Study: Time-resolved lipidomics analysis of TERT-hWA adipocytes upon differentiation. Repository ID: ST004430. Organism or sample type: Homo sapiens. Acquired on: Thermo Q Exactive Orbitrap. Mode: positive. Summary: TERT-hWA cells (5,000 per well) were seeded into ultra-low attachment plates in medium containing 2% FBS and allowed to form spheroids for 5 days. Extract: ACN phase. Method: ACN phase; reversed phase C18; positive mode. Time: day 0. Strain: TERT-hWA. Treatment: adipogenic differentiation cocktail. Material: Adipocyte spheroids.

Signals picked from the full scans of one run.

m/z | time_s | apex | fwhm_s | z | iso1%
355.2816 | 1485 | 7.3e4 | 891 | - | -
283.1753 | 1485 | 5.7e4 | 56 | - | -
279.1802 | 1485 | 5.3e4 | 183 | - | -
329.2302 | 1485 | 5.1e4 | 42 | - | -
568.3251 | 1485 | 4.7e4 | 53 | - | -
585.4774 | 1485 | 4.5e4 | 19 | - | -
463.1312 | 1487 | 5.9e4 | 87 | - | -
300.1137 | 1487 | 5.2e4 | 40 | - | -
367.2098 | 1487 | 4.7e4 | 24 | - | -
258.2067 | 1490 | 6.4e4 | 122 | - | -
429.3193 | 1490 | 6.2e4 | 130 | - | -
307.1519 | 1490 | 5.9e4 | 114 | - | -
295.9427 | 1490 | 5.2e4 | 24 | - | -
456.2302 | 1492 | 5.4e4 | 69 | - | -
787.8411 | 1492 | 4.6e4 | 42 | - | -
353.1938 | 1495 | 6.2e4 | 175 | - | -
274.1713 | 1495 | 5.4e4 | 45 | - | -
606.7876 | 1495 | 4.7e4 | 37 | - | -
631.8094 | 1495 | 4.4e4 | 29 | - | -
488.9562 | 1498 | 7.5e4 | 631 | - | -
341.2667 | 1498 | 5.0e4 | 16 | - | -
291.1567 | 1498 | 5.0e4 | 13 | - | -
256.1547 | 1500 | 5.0e4 | 11 | - | -
457.3501 | 1500 | 4.8e4 | 34 | - | -
555.1770 | 1503 | 5.0e4 | 24 | - | -
297.2790 | 1503 | 4.7e4 | 13 | - | -
336.2381 | 1503 | 4.7e4 | 29 | - | -
267.2685 | 1511 | 6.0e4 | 103 | - | -
369.2973 | 1511 | 4.9e4 | 24 | - | -
513.3717 | 1514 | 7.6e4 | 787 | - | -
279.1937 | 1514 | 5.6e4 | 132 | - | -
322.2954 | 1514 | 5.5e4 | 32 | - | -
291.1934 | 1514 | 5.5e4 | 50 | - | -
303.9851 | 1514 | 5.4e4 | 66 | - | -
281.2108 | 1514 | 4.8e4 | 42 | - | -
252.2172 | 1514 | 4.6e4 | 19 | - | -
346.0319 | 1516 | 6.4e4 | 455 | - | -
498.4004 | 1516 | 6.0e4 | 29 | - | -
538.1642 | 1519 | 6.1e4 | 353 | - | -
348.2020 | 1519 | 6.0e4 | 103 | - | -
302.1597 | 1519 | 4.5e4 | 21 | - | -
672.5262 | 1524 | 6.6e4 | 130 | - | -
588.5528 | 1527 | 6.4e4 | 111 | - | -
276.1445 | 1527 | 5.4e4 | 74 | - | -
571.4366 | 1527 | 5.2e4 | 21 | - | -
276.2617 | 1530 | 4.9e4 | 19 | - | -
538.8003 | 1532 | 5.7e4 | 403 | - | -
253.1206 | 1532 | 5.0e4 | 34 | - | -
631.8093 | 1532 | 4.9e4 | 29 | - | -
688.2006 | 1535 | 4.9e4 | 37 | - | -
427.2462 | 1535 | 4.8e4 | 26 | - | -
334.3316 | 1537 | 5.7e4 | 98 | - | -
329.2303 | 1540 | 4.0e4 | 24 | - | -
638.6565 | 1543 | 5.6e4 | 82 | - | -
257.1747 | 1543 | 4.9e4 | 45 | - | -
357.2037 | 1543 | 4.8e4 | 93 | - | -
307.3041 | 1543 | 4.4e4 | 34 | - | -
279.1936 | 1545 | 4.8e4 | 16 | - | -
272.2587 | 1548 | 7.0e4 | 235 | - | -
316.2120 | 1548 | 5.1e4 | 64 | - | -
680.8670 | 1551 | 6.3e4 | 156 | - | -
297.2055 | 1551 | 4.9e4 | 21 | - | -
604.7904 | 1556 | 4.9e4 | 58 | - | -
274.1713 | 1556 | 4.9e4 | 42 | - | -
384.3471 | 1556 | 4.7e4 | 26 | - | -
252.0505 | 1559 | 5.5e4 | 90 | - | -
402.3580 | 1561 | 6.0e4 | 143 | - | -
478.9273 | 1561 | 5.1e4 | 48 | - | -
441.2104 | 1564 | 6.2e4 | 101 | - | -
268.1992 | 1564 | 4.8e4 | 21 | - | -
327.3818 | 1567 | 5.7e4 | 69 | - | -
659.5137 | 1567 | 5.1e4 | 19 | - | -
350.2175 | 1567 | 4.9e4 | 24 | - | -
304.2122 | 1567 | 4.6e4 | 16 | - | -
307.3042 | 1569 | 4.9e4 | 21 | - | -
297.2790 | 1572 | 5.8e4 | 56 | - | -
567.8927 | 1572 | 5.2e4 | 37 | - | -
344.1856 | 1575 | 6.3e4 | 21 | - | -
276.1446 | 1575 | 5.4e4 | 26 | - | -
560.4236 | 1575 | 5.3e4 | 42 | - | -
560.5213 | 1577 | 5.4e4 | 29 | - | -
372.1363 | 1577 | 4.8e4 | 19 | - | -
387.1358 | 1583 | 5.3e4 | 42 | - | -
305.1720 | 1583 | 4.9e4 | 50 | - | -
308.1706 | 1583 | 4.3e4 | 13 | - | -
302.1589 | 1585 | 4.9e4 | 11 | - | -
290.2773 | 1585 | 4.6e4 | 21 | - | -
670.8381 | 1588 | 5.8e4 | 95 | - | -
563.8222 | 1588 | 5.4e4 | 58 | - | -
300.1137 | 1588 | 4.7e4 | 26 | - | -
498.4008 | 1588 | 4.5e4 | 50 | - | -
351.1782 | 1590 | 6.0e4 | 220 | - | -
371.8848 | 1590 | 5.5e4 | 16 | - | -
289.1775 | 1593 | 5.8e4 | 217 | - | -
694.8328 | 1593 | 5.4e4 | 13 | - | -
385.2925 | 1593 | 4.8e4 | 19 | - | -
291.1567 | 1596 | 4.6e4 | 16 | - | -
536.8033 | 1598 | 6.4e4 | 544 | - | -
495.8343 | 1598 | 6.3e4 | 270 | - | -
409.9182 | 1598 | 5.3e4 | 74 | - | -
310.2004 | 1601 | 7.8e4 | 262 | - | -
261.1312 | 1601 | 7.1e4 | 216 | - | -
538.1460 | 1601 | 6.4e4 | 180 | - | -
367.2103 | 1606 | 4.8e4 | 21 | - | -
283.2260 | 1609 | 8.6e4 | 961 | - | -
301.1636 | 1609 | 6.6e4 | 343 | - | -
326.2542 | 1609 | 6.3e4 | 532 | - | -
387.1359 | 1609 | 5.5e4 | 45 | - | -
615.4879 | 1612 | 8.5e4 | 621 | - | -
276.8787 | 1612 | 8.3e4 | 927 | - | -
281.2109 | 1612 | 6.0e4 | 116 | - | -
833.2426 | 1612 | 5.4e4 | 32 | - | -
476.4186 | 1612 | 5.3e4 | 24 | - | -
400.8279 | 1614 | 8.1e4 | 895 | - | -
320.2434 | 1614 | 8.0e4 | 812 | - | -
448.3509 | 1614 | 7.4e4 | 454 | - | -
306.2426 | 1614 | 6.1e4 | 1099 | - | -
276.2618 | 1614 | 5.2e4 | 26 | - | -
688.5214 | 1614 | 5.2e4 | 29 | - | -
286.2743 | 1614 | 5.1e4 | 16 | - | -
389.1122 | 1614 | 4.8e4 | 29 | - | -
279.1432 | 1614 | 4.8e4 | 19 | - | -
400.2334 | 1617 | 9.9e4 | 497 | - | -
299.2583 | 1617 | 9.6e4 | 690 | - | -
317.1360 | 1617 | 8.8e4 | 943 | - | -
407.2794 | 1617 | 7.6e4 | 452 | - | -
276.1446 | 1617 | 7.3e4 | 92 | - | -
273.1389 | 1617 | 6.5e4 | 146 | - | -
391.2582 | 1617 | 6.4e4 | 497 | - | -
257.2113 | 1617 | 6.1e4 | 246 | - | -
360.2017 | 1617 | 5.7e4 | 26 | - | -
300.2169 | 1617 | 5.7e4 | 63 | - | -
330.1911 | 1617 | 5.4e4 | 45 | - | -
290.2774 | 1617 | 5.0e4 | 11 | - | -
257.1902 | 1619 | 1.5e5 | 592 | - | -
531.4779 | 1619 | 9.6e4 | 264 | - | -
761.2212 | 1619 | 7.9e4 | 725 | - | -
271.2271 | 1619 | 7.8e4 | 743 | - | -
322.8685 | 1619 | 6.5e4 | 153 | - | -
327.3819 | 1619 | 5.4e4 | 13 | - | -
309.2274 | 1622 | 1.3e5 | 773 | - | -
453.3984 | 1622 | 1.0e5 | 789 | - | -
555.1771 | 1622 | 6.1e4 | 235 | - | -
334.2951 | 1622 | 5.6e4 | 127 | - | -
468.8723 | 1622 | 5.5e4 | 21 | - | -
372.0662 | 1622 | 4.5e4 | 11 | - | -
332.2066 | 1625 | 1.3e5 | 605 | - | -
433.3316 | 1625 | 1.2e5 | 537 | - | -
367.2101 | 1625 | 6.1e4 | 174 | - | -
638.6567 | 1625 | 6.1e4 | 108 | - | -
263.0818 | 1625 | 5.7e4 | 29 | - | -
292.1757 | 1625 | 5.5e4 | 61 | - | -
320.2070 | 1627 | 1.1e5 | 584 | - | -
332.9993 | 1627 | 1.1e5 | 600 | - | -
293.1961 | 1627 | 9.5e4 | 940 | - | -
355.1733 | 1627 | 6.4e4 | 161 | - | -
304.2123 | 1627 | 6.3e4 | 185 | - | -
299.1850 | 1627 | 5.0e4 | 18 | - | -
374.2173 | 1627 | 5.0e4 | 19 | - | -
338.3418 | 1627 | 5.0e4 | 34 | - | -
546.3436 | 1630 | 1.5e5 | 444 | - | -
409.3725 | 1630 | 8.8e4 | 831 | - | -
400.8844 | 1630 | 5.6e4 | 42 | - | -
264.8527 | 1630 | 4.3e4 | 26 | - | -
478.1787 | 1633 | 1.0e5 | 714 | - | -
389.3463 | 1633 | 7.6e4 | 762 | - | -
392.2287 | 1633 | 7.2e4 | 476 | - | -
295.1899 | 1633 | 7.0e4 | 193 | - | -
555.4663 | 1633 | 6.9e4 | 71 | - | -
374.3269 | 1633 | 6.2e4 | 515 | - | -
291.8716 | 1633 | 6.1e4 | 48 | - | -
364.1753 | 1633 | 5.8e4 | 69 | - | -
297.2057 | 1633 | 5.7e4 | 121 | - | -
285.2060 | 1633 | 5.2e4 | 16 | - | -
429.3193 | 1633 | 5.1e4 | 32 | - | -
429.8438 | 1633 | 5.0e4 | 19 | - | -
329.1950 | 1633 | 4.6e4 | 50 | - | -
479.3934 | 1635 | 1.2e5 | 499 | - | -
347.8904 | 1635 | 8.6e4 | 187 | - | -
405.2639 | 1635 | 6.1e4 | 61 | - | -
418.2439 | 1635 | 5.6e4 | 61 | - | -
353.2301 | 1635 | 5.4e4 | 48 | - | -
341.2672 | 1635 | 5.3e4 | 53 | - | -
323.1822 | 1635 | 5.1e4 | 21 | - | -
277.1417 | 1638 | 1.2e5 | 566 | - | -
320.8715 | 1638 | 1.0e5 | 201 | - | -
441.2105 | 1638 | 6.4e4 | 82 | - | -
408.3323 | 1638 | 6.0e4 | 53 | - | -
411.1727 | 1641 | 1.3e5 | 552 | - | -
260.1496 | 1641 | 1.1e5 | 804 | - | -
330.2640 | 1641 | 6.8e4 | 365 | - | -
329.2107 | 1641 | 5.8e4 | 53 | - | -
585.4768 | 1641 | 5.2e4 | 29 | - | -
279.1943 | 1641 | 5.1e4 | 63 | - | -
383.1687 | 1643 | 9.1e4 | 661 | - | -
285.2426 | 1643 | 8.3e4 | 645 | - | -
464.2934 | 1643 | 7.8e4 | 605 | - | -
348.2021 | 1643 | 7.3e4 | 404 | - | -
456.8473 | 1643 | 7.1e4 | 290 | - | -
322.2955 | 1643 | 5.7e4 | 82 | - | -
765.5783 | 1646 | 1.4e5 | 505 | - | -
281.2477 | 1646 | 1.3e5 | 887 | - | -
326.2689 | 1646 | 9.6e4 | 621 | - | -
594.6023 | 1646 | 7.0e4 | 63 | - | -
391.2637 | 1646 | 6.1e4 | 34 | - | -
332.8401 | 1646 | 5.9e4 | 116 | - | -
278.1601 | 1646 | 4.8e4 | 24 | - | -
251.2005 | 1649 | 1.3e5 | 757 | - | -
376.2333 | 1649 | 1.1e5 | 383 | - | -
386.9189 | 1649 | 7.6e4 | 195 | - | -
269.0746 | 1649 | 6.2e4 | 21 | - | -
256.1623 | 1649 | 5.3e4 | 53 | - | -
307.1518 | 1649 | 5.1e4 | 40 | - | -
256.2637 | 1651 | 1.3e5 | 919 | - | -
313.2739 | 1651 | 1.1e5 | 754 | - | -
295.2269 | 1651 | 1.1e5 | 608 | - | -
665.4612 | 1651 | 8.0e4 | 550 | - | -
264.9101 | 1651 | 7.2e4 | 259 | - | -
334.8374 | 1651 | 6.1e4 | 26 | - | -
286.1652 | 1651 | 5.5e4 | 53 | - | -
601.4720 | 1651 | 5.5e4 | 127 | - | -
378.2127 | 1654 | 1.5e5 | 560 | - | -
336.2020 | 1654 | 1.4e5 | 510 | - | -
333.3000 | 1654 | 1.1e5 | 879 | - | -
339.2888 | 1654 | 4.9e4 | 13 | - | -
271.1532 | 1657 | 1.1e5 | 964 | - | -
470.2463 | 1657 | 1.0e5 | 605 | - | -
538.1640 | 1657 | 8.5e4 | 354 | - | -
280.1756 | 1657 | 5.9e4 | 84 | - | -
302.1590 | 1657 | 5.6e4 | 45 | - | -
390.8561 | 1657 | 4.8e4 | 16 | - | -
520.4371 | 1657 | 4.8e4 | 48 | - | -
750.5592 | 1659 | 9.7e4 | 529 | - | -
290.1960 | 1659 | 7.4e4 | 404 | - | -
298.2458 | 1659 | 7.4e4 | 650 | - | -
833.2420 | 1659 | 5.2e4 | 50 | - | -
341.2676 | 1659 | 4.6e4 | 21 | - | -
272.1495 | 1662 | 1.6e5 | 805 | - | -
462.1470 | 1662 | 9.4e4 | 542 | - | -
321.2056 | 1662 | 7.1e4 | 201 | - | -
498.4005 | 1662 | 7.0e4 | 227 | - | -
585.4499 | 1662 | 6.8e4 | 372 | - | -
267.2319 | 1662 | 6.6e4 | 513 | - | -
628.1936 | 1662 | 6.0e4 | 114 | - | -
327.3819 | 1662 | 5.7e4 | 42 | - | -
256.1758 | 1664 | 9.1e4 | 1185 | - | -
359.8592 | 1664 | 8.0e4 | 367 | - | -
389.1123 | 1664 | 5.7e4 | 132 | - | -
305.1720 | 1664 | 5.3e4 | 26 | - | -
256.1548 | 1664 | 5.0e4 | 26 | - | -
305.2525 | 1667 | 1.3e5 | 412 | - | -
321.2405 | 1667 | 8.7e4 | 582 | - | -
276.2173 | 1667 | 7.7e4 | 534 | - | -
341.0938 | 1667 | 7.0e4 | 478 | - | -
387.1360 | 1667 | 5.8e4 | 132 | - | -
402.3581 | 1667 | 5.5e4 | 19 | - | -
273.1389 | 1667 | 5.1e4 | 47 | - | -
688.5218 | 1667 | 4.7e4 | 16 | - | -
450.3583 | 1670 | 1.6e5 | 701 | - | -
323.1469 | 1670 | 1.1e5 | 866 | - | -
281.1363 | 1670 | 9.8e4 | 704 | - | -
310.2229 | 1670 | 7.7e4 | 691 | - | -
336.2383 | 1670 | 6.1e4 | 113 | - | -
460.3063 | 1670 | 5.7e4 | 77 | - | -
279.1943 | 1670 | 5.6e4 | 87 | - | -
260.1940 | 1672 | 9.0e4 | 489 | - | -
368.2923 | 1672 | 8.1e4 | 627 | - | -
315.1499 | 1672 | 7.9e4 | 629 | - | -
258.2068 | 1672 | 6.3e4 | 113 | - | -
594.6024 | 1672 | 6.0e4 | 58 | - | -
391.3111 | 1672 | 6.0e4 | 335 | - | -
300.2169 | 1672 | 6.0e4 | 39 | - | -
284.2222 | 1672 | 5.1e4 | 29 | - | -
278.2693 | 1675 | 8.0e4 | 807 | - | -
377.2689 | 1675 | 7.3e4 | 418 | - | -
328.2483 | 1675 | 6.5e4 | 599 | - | -
301.9883 | 1675 | 5.9e4 | 77 | - | -
335.2214 | 1678 | 1.4e5 | 621 | - | -
352.2481 | 1678 | 1.4e5 | 624 | - | -
288.2253 | 1678 | 8.9e4 | 518 | - | -
286.2016 | 1678 | 7.2e4 | 1033 | - | -
646.4600 | 1678 | 6.9e4 | 251 | - | -
268.1991 | 1678 | 6.5e4 | 219 | - | -
359.2054 | 1678 | 5.6e4 | 53 | - | -
536.8033 | 1678 | 5.1e4 | 53 | - | -
563.8225 | 1678 | 5.0e4 | 21 | - | -
366.2642 | 1680 | 1.3e5 | 484 | - | -
290.2773 | 1680 | 5.7e4 | 50 | - | -
308.2071 | 1680 | 5.4e4 | 16 | - | -
344.1048 | 1683 | 1.2e5 | 1306 | - | -
362.2273 | 1683 | 7.2e4 | 232 | - | -
291.8716 | 1683 | 6.5e4 | 108 | - | -
306.1913 | 1685 | 9.0e4 | 576 | - | -
306.2426 | 1685 | 6.3e4 | 45 | - | -
286.1653 | 1685 | 5.1e4 | 40 | - | -
344.2279 | 1688 | 1.3e5 | 953 | - | -
360.2017 | 1688 | 6.4e4 | 74 | - | -
300.2536 | 1688 | 6.2e4 | 79 | - | -
601.4719 | 1688 | 6.0e4 | 201 | - | -
538.1460 | 1688 | 5.7e4 | 55 | - | -
468.8726 | 1688 | 5.3e4 | 32 | - | -
263.1636 | 1688 | 4.7e4 | 16 | - | -
287.9618 | 1691 | 1.0e5 | 460 | - | -
493.4449 | 1691 | 7.3e4 | 140 | - | -
269.1749 | 1693 | 1.2e5 | 722 | - | -
311.2947 | 1693 | 5.9e4 | 105 | - | -
291.1567 | 1693 | 5.3e4 | 92 | - | -
289.9318 | 1696 | 1.4e5 | 259 | - | -
386.1517 | 1696 | 1.4e5 | 1411 | - | -
268.2121 | 1696 | 1.1e5 | 1145 | - | -
353.2301 | 1696 | 5.8e4 | 58 | - | -
476.4188 | 1696 | 5.8e4 | 106 | - | -
371.1013 | 1696 | 5.3e4 | 50 | - | -
554.1766 | 1699 | 1.3e5 | 1065 | - | -
379.2529 | 1699 | 8.2e4 | 457 | - | -
305.1721 | 1699 | 6.4e4 | 74 | - | -
560.4235 | 1699 | 6.4e4 | 201 | - | -
400.2489 | 1699 | 4.7e4 | 40 | - | -
364.2570 | 1699 | 4.5e4 | 50 | - | -
344.0350 | 1701 | 6.4e4 | 344 | - | -
360.2376 | 1701 | 5.3e4 | 58 | - | -
303.2896 | 1704 | 9.0e4 | 685 | - | -
274.1885 | 1704 | 7.8e4 | 637 | - | -
613.1837 | 1704 | 7.1e4 | 365 | - | -
290.9525 | 1704 | 6.7e4 | 153 | - | -
418.2438 | 1704 | 5.3e4 | 34 | - | -
391.2637 | 1704 | 4.9e4 | 40 | - | -
616.8164 | 1704 | 4.7e4 | 24 | - | -
304.1757 | 1707 | 1.2e5 | 720 | - | -
357.9193 | 1707 | 8.2e4 | 314 | - | -
353.1574 | 1707 | 7.9e4 | 698 | - | -
276.1446 | 1707 | 7.0e4 | 61 | - | -
688.5214 | 1707 | 5.3e4 | 40 | - | -
350.2177 | 1707 | 5.2e4 | 40 | - | -
301.9883 | 1709 | 7.6e4 | 116 | - | -
311.2206 | 1709 | 7.2e4 | 802 | - | -
351.1782 | 1709 | 6.0e4 | 98 | - | -
456.2302 | 1709 | 6.0e4 | 182 | - | -
300.2021 | 1712 | 1.5e5 | 1156 | - | -
265.1801 | 1712 | 1.2e5 | 632 | - | -
372.0662 | 1712 | 5.9e4 | 90 | - | -
306.2640 | 1712 | 4.6e4 | 21 | - | -
460.3063 | 1715 | 5.0e4 | 40 | - | -
339.2888 | 1715 | 4.5e4 | 26 | - | -
388.8593 | 1717 | 7.2e4 | 232 | - | -
332.8971 | 1717 | 6.9e4 | 330 | - | -
323.1822 | 1717 | 4.9e4 | 18 | - | -
279.1433 | 1717 | 4.6e4 | 29 | - | -
329.2110 | 1717 | 4.5e4 | 26 | - | -
536.8035 | 1720 | 5.4e4 | 87 | - | -
409.9181 | 1720 | 4.9e4 | 63 | - | -
252.0506 | 1722 | 6.1e4 | 145 | - | -
493.8943 | 1722 | 5.4e4 | 21 | - | -
344.1860 | 1722 | 5.3e4 | 24 | - | -
280.1755 | 1722 | 4.7e4 | 18 | - | -
255.1958 | 1725 | 1.3e5 | 1004 | - | -
571.4618 | 1725 | 1.2e5 | 879 | - | -
290.1601 | 1725 | 1.1e5 | 592 | - | -
513.4197 | 1725 | 9.4e4 | 829 | - | -
316.1753 | 1725 | 8.3e4 | 757 | - | -
388.2546 | 1725 | 7.8e4 | 898 | - | -
344.2066 | 1725 | 4.6e4 | 29 | - | -
644.4952 | 1728 | 1.1e5 | 839 | - | -
251.1635 | 1728 | 1.1e5 | 890 | - | -
480.1584 | 1728 | 7.7e4 | 476 | - | -
285.2062 | 1728 | 4.9e4 | 21 | - | -
281.1652 | 1730 | 1.3e5 | 457 | - | -
302.1965 | 1733 | 1.1e5 | 1220 | - | -
497.4249 | 1733 | 1.0e5 | 802 | - | -
284.3314 | 1733 | 5.5e4 | 63 | - | -
302.1588 | 1733 | 4.8e4 | 21 | - | -
300.2169 | 1736 | 6.9e4 | 34 | - | -
328.2484 | 1736 | 6.6e4 | 71 | - | -
267.2686 | 1736 | 6.3e4 | 185 | - | -
301.9006 | 1741 | 1.1e5 | 751 | - | -
292.1757 | 1741 | 5.7e4 | 76 | - | -
360.2015 | 1741 | 4.7e4 | 37 | - | -
524.8344 | 1744 | 6.5e4 | 277 | - | -
300.1809 | 1746 | 6.8e4 | 630 | - | -
336.2382 | 1746 | 5.3e4 | 47 | - | -
332.8400 | 1746 | 4.5e4 | 47 | - | -
402.8247 | 1751 | 8.0e4 | 845 | - | -
439.8724 | 1751 | 5.1e4 | 32 | - | -
332.0058 | 1754 | 1.0e5 | 497 | - | -
562.5205 | 1754 | 8.3e4 | 367 | - | -
310.2005 | 1754 | 7.8e4 | 63 | - | -
353.1939 | 1754 | 7.4e4 | 216 | - | -
280.1756 | 1754 | 6.7e4 | 47 | - | -
371.8852 | 1757 | 5.6e4 | 32 | - | -
374.2176 | 1759 | 4.5e4 | 16 | - | -
702.5369 | 1762 | 6.5e4 | 526 | - | -
289.1774 | 1762 | 5.7e4 | 111 | - | -
274.8816 | 1765 | 1.2e5 | 823 | - | -
283.1902 | 1765 | 8.8e4 | 743 | - | -
400.2973 | 1765 | 8.0e4 | 513 | - | -
306.2426 | 1765 | 6.0e4 | 82 | - | -
402.3581 | 1765 | 5.8e4 | 34 | - | -
286.1652 | 1765 | 5.8e4 | 85 | - | -
365.1936 | 1765 | 5.4e4 | 24 | - | -
288.1807 | 1767 | 1.3e5 | 1089 | - | -
